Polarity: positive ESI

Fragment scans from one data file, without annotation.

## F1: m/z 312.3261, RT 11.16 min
strong (>30%): 88.0761

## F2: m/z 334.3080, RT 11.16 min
strong (>30%): 222.2770 92.2638

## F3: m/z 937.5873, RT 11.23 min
strong (>30%): 153.0533 102.5528

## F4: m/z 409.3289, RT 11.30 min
strong (>30%): 171.8693

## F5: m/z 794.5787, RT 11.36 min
strong (>30%): 215.7976

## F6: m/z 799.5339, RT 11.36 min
strong (>30%): 183.8618

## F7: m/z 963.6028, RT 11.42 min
strong (>30%): 761.5281 125.5809

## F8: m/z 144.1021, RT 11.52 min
strong (>30%): 77.1121

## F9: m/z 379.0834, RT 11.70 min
strong (>30%): 248.9471 218.0035 105.0338

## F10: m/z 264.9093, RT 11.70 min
strong (>30%): 250.8944 226.8936 197.8912 180.8880
medium (5-30%): 177.8654 162.8783 55.9351

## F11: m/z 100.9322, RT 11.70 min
strong (>30%): 59.9309
medium (5-30%): 86.9933 74.0476 69.0704 68.9827 59.0498

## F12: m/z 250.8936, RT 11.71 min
strong (>30%): 197.8908 179.8808 72.9376

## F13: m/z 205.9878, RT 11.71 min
strong (>30%): 149.1326 135.1168 67.0548
medium (5-30%): 180.3266

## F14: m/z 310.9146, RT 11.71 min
strong (>30%): 297.0414 290.9939 225.2005 158.9739 156.9588 70.9585 56.9656

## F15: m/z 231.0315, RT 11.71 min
strong (>30%): 102.9486 70.9583 59.8793

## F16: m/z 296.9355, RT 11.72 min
strong (>30%): 283.0307 266.9995
medium (5-30%): 226.8942 208.8827 53.9977

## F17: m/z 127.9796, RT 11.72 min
strong (>30%): 65.4202 65.4161 52.4920 51.9405 51.4396

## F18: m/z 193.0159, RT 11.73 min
strong (>30%): 92.9489

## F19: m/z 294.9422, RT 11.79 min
strong (>30%): 226.8964 163.0390 84.9603

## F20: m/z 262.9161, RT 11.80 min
strong (>30%): 192.9108
medium (5-30%): 238.9161 210.9207 164.9163 71.9525

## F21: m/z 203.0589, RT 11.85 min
strong (>30%): 193.0742 147.1170 131.0378 104.9636 81.0705
medium (5-30%): 192.9110 174.9004 88.9691

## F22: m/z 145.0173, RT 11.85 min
strong (>30%): 82.3967 65.2788

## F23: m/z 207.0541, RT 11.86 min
strong (>30%): 139.0389 84.9602
medium (5-30%): 193.0382 123.0801 119.0498

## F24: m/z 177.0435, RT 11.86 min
strong (>30%): 148.9899 131.0013 130.9791 114.9842
medium (5-30%): 163.0045 100.9912 73.0650

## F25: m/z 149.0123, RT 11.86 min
strong (>30%): 84.9610

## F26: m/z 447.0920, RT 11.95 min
strong (>30%): 269.9169 130.3409 68.9977
